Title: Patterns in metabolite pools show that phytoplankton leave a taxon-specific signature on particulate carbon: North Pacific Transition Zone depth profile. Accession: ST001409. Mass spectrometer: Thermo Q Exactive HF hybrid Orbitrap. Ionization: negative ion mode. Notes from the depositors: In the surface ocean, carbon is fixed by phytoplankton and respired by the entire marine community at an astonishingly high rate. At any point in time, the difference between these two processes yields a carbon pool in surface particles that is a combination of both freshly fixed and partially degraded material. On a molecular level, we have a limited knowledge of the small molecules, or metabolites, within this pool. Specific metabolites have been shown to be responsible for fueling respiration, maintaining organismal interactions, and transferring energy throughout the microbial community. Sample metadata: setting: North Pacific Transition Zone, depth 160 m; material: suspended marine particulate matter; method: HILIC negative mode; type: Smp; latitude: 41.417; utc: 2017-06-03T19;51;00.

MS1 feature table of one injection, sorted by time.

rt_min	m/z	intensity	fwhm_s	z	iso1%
10.98	698.663	5.1e4	12	-	-
10.98	703.502	4.9e4	21	-	-
10.98	841.335	4.8e4	13	-	-
10.98	128.516	4.5e4	9	-	-
10.98	745.641	3.5e4	15	-	-
10.98	680.328	3.5e4	10	-	-
10.98	467.982	3.4e4	11	-	-
10.98	512.998	3.3e4	10	-	-
10.98	355.485	3.2e4	9	-	-
10.98	440.483	3.1e4	16	-	-
10.98	463.489	2.8e4	7	-	-
10.98	131.998	2.4e4	10	-	-
11.00	487.495	1.1e5	19	-	-
11.00	434.492	1.1e5	15	-	-
11.00	640.334	8.5e4	8	-	-
11.00	553.992	8.5e4	9	-	-
11.00	802.006	8.3e4	12	-	-
11.00	276.480	7.6e4	16	-	-
11.00	425.658	7.1e4	9	-	-
11.00	482.655	7.1e4	6	-	-
11.00	333.477	7.0e4	16	-	-
11.00	587.996	6.9e4	9	-	-
11.00	502.320	6.4e4	11	-	-
11.00	767.336	6.2e4	13	-	-
11.00	233.950	5.2e4	28	-	-
11.00	732.666	5.1e4	13	-	-
11.00	486.496	4.7e4	7	-	-
11.00	603.666	4.4e4	11	-	-
11.00	357.482	4.4e4	14	-	-
11.00	150.860	4.3e4	17	-	-
11.00	408.655	4.3e4	12	-	-
11.00	604.333	4.0e4	12	-	-
11.00	742.314	2.7e4	5	-	-
11.00	840.504	2.2e4	8	-	-
11.00	331.979	2.2e4	10	-	-
11.00	455.950	2.1e4	5	-	-
11.00	94.994	2.0e4	7	-	-
11.01	768.668	5.3e4	13	-	-
11.01	130.916	4.9e4	11	-	-
11.01	274.483	4.9e4	20	-	-
